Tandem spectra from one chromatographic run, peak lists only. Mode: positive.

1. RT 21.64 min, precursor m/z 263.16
         mz abundance %
-----------------------
    245.132         100
    235.002           8
    227.135          24
    221.148          19
    217.067          21
    209.102          16
    204.949           6
    203.088           8
    161.076          10
    131.079           9

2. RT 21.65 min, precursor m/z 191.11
         mz abundance %
-----------------------
    173.040           3
    170.006           3
    163.019           3
    149.868          53
    149.027           9
    144.975          13
    134.907          18
    120.951         100
    107.009           6
     80.973           3

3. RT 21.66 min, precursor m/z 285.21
         mz abundance %
-----------------------
    267.094         100
    253.017           8
    249.233          17
    241.069           8
    239.125          17
    234.754           6
    159.029           9
    126.996          17
    109.004          12
    107.099           6

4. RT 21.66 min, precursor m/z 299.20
         mz abundance %
-----------------------
    281.136         100
    263.115          35
    253.212          20
    239.138          19
    229.185           9
    225.188          15
    211.103           8
    207.065          12
    171.089           8
    109.001           8

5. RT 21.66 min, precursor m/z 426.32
         mz abundance %
-----------------------
    409.060         100
    390.055          29
    384.820          45
    380.937          40
    380.229          22
    331.364          49
    287.273          26
    281.088          33
    260.203          24
    185.077          30

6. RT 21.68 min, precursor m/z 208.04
         mz abundance %
-----------------------
    205.978          47
    190.164          23
    166.980          92
    166.040         100
    162.079          17
    151.159          24
    148.962          19
    133.976          18
    131.048          20
    129.021          34

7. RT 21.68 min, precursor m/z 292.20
         mz abundance %
-----------------------
    274.134          88
    256.144          44
    238.216          32
    220.130          49
    219.101         100
    210.041           9
    202.091          15
    190.117           7
    184.169           9
    175.975           8

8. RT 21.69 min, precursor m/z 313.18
         mz abundance %
-----------------------
    295.149          71
    281.134         100
    271.084          16
    263.166          62
    257.086          15
    253.039          29
    239.081          21
    225.151          14
    220.956          15
    185.211          21

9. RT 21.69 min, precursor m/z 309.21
         mz abundance %
-----------------------
    292.332           4
    291.183         100
    281.183          12
    278.224          16
    277.155          81
    273.187           6
    259.077           4
    221.109          10
    213.248           4
    155.187           4

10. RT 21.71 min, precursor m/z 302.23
         mz abundance %
-----------------------
    285.054          52
    284.115           2
    267.102         100
    266.140           7
    252.078           3
    249.179          14
    217.161           2
    157.117          14
    155.123           2
    139.090           3

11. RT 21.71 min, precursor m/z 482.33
         mz abundance %
-----------------------
    464.861          68
    455.410          18
    447.101          16
    446.136          18
    427.351          22
    423.824           9
    303.117         100
    283.071          12
    264.226          13
    240.148          10

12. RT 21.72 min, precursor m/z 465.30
         mz abundance %
-----------------------
    447.105         100
    437.149          26
    429.118          37
    423.274          25
    419.254          78
    405.150          29
    383.212          35
    382.271          32
    358.982          27
    326.377          41

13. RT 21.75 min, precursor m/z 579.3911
         mz abundance %
-----------------------
    561.179         100
    543.191          44
    309.010          11
    291.189          10

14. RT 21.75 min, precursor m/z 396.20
         mz abundance %
-----------------------
    379.244          37
    378.255          35
    369.154          30
    360.296          56
    354.964         100
    351.262          15
    347.076          12
    338.662          16
    255.214          11
    178.211          14

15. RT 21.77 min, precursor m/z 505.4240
         mz abundance %
-----------------------
    487.440         100
    469.359          88
    435.293          13
    421.375          26
    407.316          13
    389.273          28
    377.300          23
    375.319          36
    363.249          17
    361.259          21

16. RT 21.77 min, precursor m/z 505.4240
         mz abundance %
-----------------------
    488.404         100
    487.424          26
    470.433          90
    469.364          24
    422.294          26
    390.299          24
    378.358          18
    376.351          42
    375.404          16
    362.285          17

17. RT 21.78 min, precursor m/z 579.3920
         mz abundance %
-----------------------
    562.189          63
    561.130         100
    544.227          25
    543.257          31
    326.342           2
    310.216           3
    309.053          10
    292.185           3
    291.137          10

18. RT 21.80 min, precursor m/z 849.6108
         mz abundance %
-----------------------
    814.153           4
    803.925           5
    715.565           2
    596.985           2
    580.785           5
    580.227         100
    579.342          34
    562.190          13
    561.002           2
    544.265           5

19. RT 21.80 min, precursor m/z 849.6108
         mz abundance %
-----------------------
    815.284          15
    591.159          14
    581.386         100
    580.106          44
    579.255          26
    563.216          13
    559.501           8
    544.052          11
    515.288           5
    310.215          11

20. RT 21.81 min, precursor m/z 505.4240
         mz abundance %
-----------------------
    489.325         100
    488.375          67
    471.402          58
    470.431          55
    422.304          24
    390.259          16
    378.249          15
    377.427          18
    376.297          23
    364.247          16

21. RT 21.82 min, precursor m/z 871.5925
         mz abundance %
-----------------------
    854.412           4
    853.315           8
    852.782          10
    827.777           3
    817.591           4
    789.332           4
    677.365           3
    601.272         100
    596.680           4
    503.465           4

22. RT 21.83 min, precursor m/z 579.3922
         mz abundance %
-----------------------
    563.170          69
    562.134         100
    545.305          21
    544.195          31
    543.384           2
    311.227           6
    310.100           9
    309.178           6
    292.197           8
    291.182           6

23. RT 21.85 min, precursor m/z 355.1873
         mz abundance %
-----------------------
    337.230          68
    336.303          14
    331.783           4
    319.094          27
    312.981           6
    309.048         100
    279.033           5
    176.146           7
    174.851          38
    103.004          28

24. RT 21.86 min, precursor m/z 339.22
         mz abundance %
-----------------------
    322.167           4
    321.285          42
    320.259         100
    307.210           9
    267.146           6
    256.308          12
    251.187           4
    241.194           5
    233.163           4
    173.130           5

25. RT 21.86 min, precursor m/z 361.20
         mz abundance %
-----------------------
    343.169          47
    342.303           5
    330.147           6
    329.183         100
    325.198          28
    303.241           8
    302.099           7
    301.302          12
    278.211           8
    195.199           5

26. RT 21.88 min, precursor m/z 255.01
         mz abundance %
-----------------------
    236.995          59
    235.982          11
    225.135           7
    219.192          14
    213.095           9
    211.205          15
    198.057           7
    130.131           8
    122.925           7
     87.884         100

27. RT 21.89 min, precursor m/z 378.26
         mz abundance %
-----------------------
    361.049          70
    360.210         100
    359.387          61
    343.077          39
    319.241          69
    288.773          25
    231.236          38
    223.144          40
    216.955          22
    144.996          40

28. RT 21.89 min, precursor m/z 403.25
         mz abundance %
-----------------------
    392.242          12
    385.242          49
    375.197          12
    373.155          20
    367.230         100
    357.432          11
    321.095          10
    311.319          15
    273.222          14
    253.253          27

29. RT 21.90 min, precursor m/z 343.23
         mz abundance %
-----------------------
    325.197         100
    307.188          32
    300.946           5
    289.103          14
    273.199           6
    265.149           6
    255.129           7
    231.158           5
    213.045           5
    181.217           6

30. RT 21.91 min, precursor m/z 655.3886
         mz abundance %
-----------------------
    637.552          50
    622.925          63
    607.437         100
    595.297          69
    506.112          32
    369.346          65
    313.030          67
    303.063          65
    268.053          50
    257.846          52

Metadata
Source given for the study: sea water
Mass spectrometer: TSQ Vantage (Thermo Scientific)
This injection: setting: coastal bay, surface water; material: surface seawater; method: reverse phase LC, TSQ Vantage SRM, ESI
Study: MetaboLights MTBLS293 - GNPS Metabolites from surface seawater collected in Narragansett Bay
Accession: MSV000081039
